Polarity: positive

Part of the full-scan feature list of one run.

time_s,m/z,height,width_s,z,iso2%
1135,142.970,2.8e1,7,-,-
1135,133.954,4.1e0,4,-,-
1136,144.971,6.1e0,5,-,-
1136,262.872,9.1e0,5,-,-
1136,140.962,6.2e0,9,-,-
1137,114.970,1.1e1,5,-,-
1137,184.992,5.3e0,6,-,-
1138,193.920,7.1e0,2,-,-
1139,128.957,2.8e1,7,-,-
1139,115.981,6.1e0,4,-,-
1139,100.933,1.4e1,7,-,-
1140,102.094,1.5e1,4,-,-
1140,408.788,9.1e0,4,-,-
1141,143.964,2.9e1,8,-,-
1141,241.886,8.1e0,2,-,-
1141,221.057,3.0e0,2,-,-
1141,112.970,7.1e0,3,-,-
1142,142.964,3.2e1,8,-,-
1142,100.938,2.1e1,4,-,-
1142,151.950,4.1e0,5,-,-
1143,145.935,3.3e1,3,-,-
1143,149.960,7.1e0,4,-,-
1144,111.967,5.1e0,4,-,-
1144,117.938,3.7e1,19,-,-
1144,114.958,9.2e0,4,-,-
1144,115.947,5.1e0,4,-,-
1145,137.969,7.1e0,5,-,-
1145,291.866,4.1e0,4,-,-
1145,102.093,1.6e1,4,-,-
1145,107.071,6.8e0,6,-,-
1146,256.895,3.0e0,3,-,-
1146,139.024,6.1e0,4,-,-
1146,129.961,3.0e0,6,-,-
1147,163.944,1.6e1,7,-,-
1147,100.938,1.4e1,7,-,-
1148,111.973,9.5e0,3,-,-
1148,135.949,3.8e1,22,-,-
1148,130.973,2.2e1,8,-,-
1149,107.955,1.3e1,3,-,-
1150,201.008,9.1e0,3,-,-
1151,146.945,1.8e1,4,-,-
1152,160.995,1.4e1,3,-,-
1152,107.951,1.3e1,7,-,-
1153,246.862,6.3e0,5,-,-
1154,143.963,2.7e1,16,-,-
1154,532.844,4.1e0,4,-,-
1155,139.962,1.3e1,3,-,-
1155,195.912,5.7e0,4,-,-
1155,241.889,7.1e0,4,-,-
1155,111.973,5.1e0,5,-,-
1156,155.005,2.0e1,9,-,-
1156,154.964,5.1e0,7,-,-
1157,140.997,4.1e0,5,-,-
1158,130.976,2.3e1,6,-,-
1158,139.966,1.9e1,5,-,-
1159,156.974,5.1e0,5,-,-
1160,107.955,1.0e1,4,-,-
1160,129.047,3.0e0,5,-,-
1160,107.073,6.1e0,9,-,-
1161,408.798,1.2e1,4,-,-
1163,106.997,6.1e0,3,-,-
1163,174.046,5.1e0,5,-,-
1164,154.969,6.1e0,5,-,-
1164,142.966,2.0e1,4,-,-
1165,155.007,1.7e1,4,-,-
1165,107.073,7.1e0,3,-,-
1166,156.978,6.1e0,3,-,-
1166,156.005,5.4e0,4,-,-
1168,101.970,4.1e0,6,-,-
